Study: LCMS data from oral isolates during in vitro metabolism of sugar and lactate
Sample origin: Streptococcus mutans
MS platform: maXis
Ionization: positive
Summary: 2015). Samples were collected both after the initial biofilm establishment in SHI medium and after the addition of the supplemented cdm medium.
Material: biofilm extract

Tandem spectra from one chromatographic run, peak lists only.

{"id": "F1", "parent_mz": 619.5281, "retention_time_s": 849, "peak_mz": [136.112, 150.128, 244.076, 413.978, 433.979, 475.993, 540.001, 558.022, 581.460, 616.477, 616.557, 617.455, 617.566, 619.528], "abundance": [32, 100, 25, 26, 28, 39, 67, 53, 27, 45, 36, 71, 55, 95]}

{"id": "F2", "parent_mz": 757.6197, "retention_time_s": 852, "peak_mz": [150.128, 151.133, 172.125, 300.004, 358.307, 619.528, 688.617, 689.616, 690.611, 713.380, 755.537, 755.580, 755.643, 757.613], "abundance": [89, 27, 25, 25, 25, 45, 27, 29, 25, 27, 43, 21, 23, 100]}

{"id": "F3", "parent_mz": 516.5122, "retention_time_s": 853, "peak_mz": [134.099, 150.128, 151.131, 200.950, 277.135, 283.268, 469.443, 474.375, 477.323, 478.415, 513.877, 514.442, 514.546, 516.514], "abundance": [6, 100, 22, 7, 6, 8, 11, 6, 14, 6, 6, 19, 10, 32]}

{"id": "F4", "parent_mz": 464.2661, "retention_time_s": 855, "peak_mz": [135.009, 136.026, 149.133, 155.090, 167.995, 260.875, 266.251, 408.156, 446.363, 461.337, 462.325, 462.379, 462.413, 464.264], "abundance": [12, 11, 11, 13, 100, 11, 11, 12, 11, 17, 11, 18, 12, 12]}

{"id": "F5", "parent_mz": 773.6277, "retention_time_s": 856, "peak_mz": [109.101, 135.103, 150.128, 246.060, 311.873, 471.304, 631.430, 731.562, 733.589, 735.604, 736.610, 770.605, 771.476, 773.635], "abundance": [15, 24, 100, 16, 20, 27, 17, 21, 23, 45, 18, 19, 24, 51]}

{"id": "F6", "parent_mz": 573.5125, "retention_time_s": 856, "peak_mz": [136.109, 148.111, 150.129, 250.248, 283.254, 350.285, 409.431, 529.453, 531.348, 570.480, 570.507, 571.442, 571.501, 573.520], "abundance": [18, 19, 100, 20, 18, 18, 18, 18, 18, 29, 36, 25, 21, 58]}

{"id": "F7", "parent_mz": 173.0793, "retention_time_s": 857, "peak_mz": [103.053, 132.072, 132.970, 144.083, 145.085, 156.078, 157.084, 158.095, 159.096, 160.101, 173.078], "abundance": [6, 7, 6, 6, 8, 4, 6, 12, 7, 6, 100]}

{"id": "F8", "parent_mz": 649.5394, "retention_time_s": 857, "peak_mz": [150.129, 151.131, 264.266, 282.274, 321.239, 327.306, 361.253, 646.552, 646.630, 647.444, 647.505, 647.535, 647.622, 649.537], "abundance": [45, 12, 20, 9, 11, 9, 10, 9, 10, 32, 11, 17, 12, 100]}

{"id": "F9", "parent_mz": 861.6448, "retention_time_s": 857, "peak_mz": [116.058, 150.127, 151.133, 172.119, 175.084, 226.950, 588.546, 591.896, 857.653, 857.727, 858.719, 859.086, 859.719, 861.639], "abundance": [14, 100, 16, 11, 12, 21, 11, 12, 12, 22, 14, 16, 22, 73]}

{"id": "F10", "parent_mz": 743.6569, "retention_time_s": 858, "peak_mz": [150.130, 151.131, 172.114, 477.326, 674.600, 712.962, 739.691, 740.586, 740.624, 740.730, 741.490, 741.631, 741.680, 743.652], "abundance": [100, 20, 25, 20, 29, 19, 24, 21, 24, 24, 30, 21, 32, 55]}

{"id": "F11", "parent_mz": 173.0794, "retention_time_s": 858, "peak_mz": [134.097, 145.073, 146.086, 158.970, 159.096, 160.099, 173.078], "abundance": [12, 13, 8, 6, 16, 7, 100]}

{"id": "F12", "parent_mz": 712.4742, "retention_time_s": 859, "peak_mz": [150.128, 151.132, 217.108, 226.952, 243.948, 259.241, 373.298, 506.872, 645.538, 649.557, 708.576, 710.549, 710.648, 712.472], "abundance": [100, 11, 13, 14, 11, 11, 12, 11, 11, 15, 15, 23, 18, 37]}

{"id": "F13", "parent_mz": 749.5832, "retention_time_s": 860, "peak_mz": [150.128, 151.133, 158.970, 164.146, 173.081, 619.525, 709.377, 710.391, 711.387, 746.607, 746.662, 747.564, 747.572, 749.580], "abundance": [86, 36, 16, 18, 23, 19, 100, 44, 19, 18, 17, 31, 41, 50]}

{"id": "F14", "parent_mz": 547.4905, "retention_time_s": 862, "peak_mz": [116.049, 136.113, 150.128, 156.137, 179.060, 243.939, 462.449, 504.326, 505.331, 544.488, 544.790, 545.370, 545.478, 547.489], "abundance": [20, 27, 26, 32, 19, 28, 19, 32, 30, 38, 27, 27, 100, 24]}

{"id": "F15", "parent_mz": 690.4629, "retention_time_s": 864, "peak_mz": [136.115, 150.127, 226.949, 345.107, 370.130, 557.978, 619.518, 620.511, 665.762, 686.630, 687.587, 688.595, 688.674, 690.455], "abundance": [19, 100, 16, 15, 21, 15, 19, 14, 13, 15, 21, 45, 28, 84]}

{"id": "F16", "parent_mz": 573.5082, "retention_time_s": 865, "peak_mz": [136.105, 137.117, 150.129, 151.127, 164.059, 226.950, 251.157, 309.986, 380.423, 530.417, 556.498, 571.491, 571.573, 573.514], "abundance": [11, 13, 100, 14, 12, 11, 11, 12, 12, 11, 11, 19, 19, 27]}

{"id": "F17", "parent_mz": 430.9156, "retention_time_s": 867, "peak_mz": [90.975, 150.127, 158.964, 167.995, 173.988, 202.987, 226.950, 245.066, 295.940, 362.935, 365.226, 370.256, 429.293, 429.324], "abundance": [9, 7, 24, 8, 7, 7, 100, 7, 6, 19, 9, 7, 7, 7]}

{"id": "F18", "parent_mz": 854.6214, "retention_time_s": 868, "peak_mz": [135.004, 135.106, 136.112, 146.980, 150.128, 151.131, 226.952], "abundance": [6, 10, 6, 5, 100, 12, 4]}

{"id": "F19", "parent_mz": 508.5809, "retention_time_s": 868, "peak_mz": [150.134, 218.921, 225.075, 256.263, 265.090, 330.179, 425.390, 449.784, 461.397, 467.393, 469.348, 505.525, 506.473, 508.581], "abundance": [7, 7, 7, 8, 7, 7, 8, 7, 7, 8, 12, 7, 28, 100]}

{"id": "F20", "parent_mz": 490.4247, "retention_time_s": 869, "peak_mz": [117.061, 135.007, 158.965, 218.926, 226.951, 251.119, 270.971, 334.806, 352.891, 353.100, 487.354, 488.369, 488.433, 490.425], "abundance": [22, 23, 24, 21, 37, 20, 23, 20, 24, 22, 29, 21, 26, 100]}

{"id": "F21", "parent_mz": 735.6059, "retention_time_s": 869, "peak_mz": [136.113, 150.127, 151.128, 158.966, 164.143, 181.098, 216.931, 226.951, 264.261, 362.929, 591.580, 689.486, 732.580, 733.597], "abundance": [20, 100, 11, 20, 12, 11, 12, 24, 11, 15, 15, 13, 21, 18]}

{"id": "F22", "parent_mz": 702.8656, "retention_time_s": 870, "peak_mz": [125.015, 150.128, 151.130, 158.965, 184.071, 226.951, 234.999, 430.913, 498.896, 541.456, 563.541, 564.543, 699.485, 700.581], "abundance": [8, 100, 7, 25, 12, 33, 8, 39, 11, 7, 37, 10, 7, 9]}

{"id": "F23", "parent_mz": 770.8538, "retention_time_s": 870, "peak_mz": [146.978, 150.127, 151.132, 158.964, 184.075, 212.243, 217.101, 226.951, 362.926, 430.916, 498.907, 767.575, 768.536, 768.587], "abundance": [10, 100, 27, 27, 18, 11, 10, 23, 11, 14, 23, 16, 19, 27]}

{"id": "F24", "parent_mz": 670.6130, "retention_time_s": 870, "peak_mz": [150.127, 151.132, 158.967, 164.143, 256.155, 270.968, 275.930, 586.560, 667.427, 667.604, 668.445, 668.607, 668.952, 670.619], "abundance": [100, 7, 6, 8, 5, 8, 6, 5, 6, 7, 12, 8, 10, 17]}

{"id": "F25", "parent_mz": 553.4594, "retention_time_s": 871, "peak_mz": [130.161, 150.132, 151.131, 200.951, 281.890, 298.345, 299.358, 475.965, 550.222, 550.539, 550.627, 551.538, 551.630, 553.456], "abundance": [10, 10, 21, 16, 10, 18, 14, 11, 11, 22, 72, 30, 55, 100]}

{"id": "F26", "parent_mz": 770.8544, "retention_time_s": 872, "peak_mz": [150.128, 151.132, 158.965, 184.080, 195.007, 198.973, 226.952, 247.018, 418.303, 430.919, 566.886, 728.494, 731.492, 767.573], "abundance": [100, 13, 19, 16, 16, 10, 48, 11, 9, 22, 15, 15, 10, 23]}

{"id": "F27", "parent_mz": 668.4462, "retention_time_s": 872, "peak_mz": [136.112, 150.130, 150.188, 172.120, 226.952, 430.908, 513.369, 610.496, 665.569, 665.628, 665.668, 666.579, 666.702, 668.447], "abundance": [33, 100, 15, 15, 42, 18, 14, 15, 15, 14, 23, 17, 17, 24]}
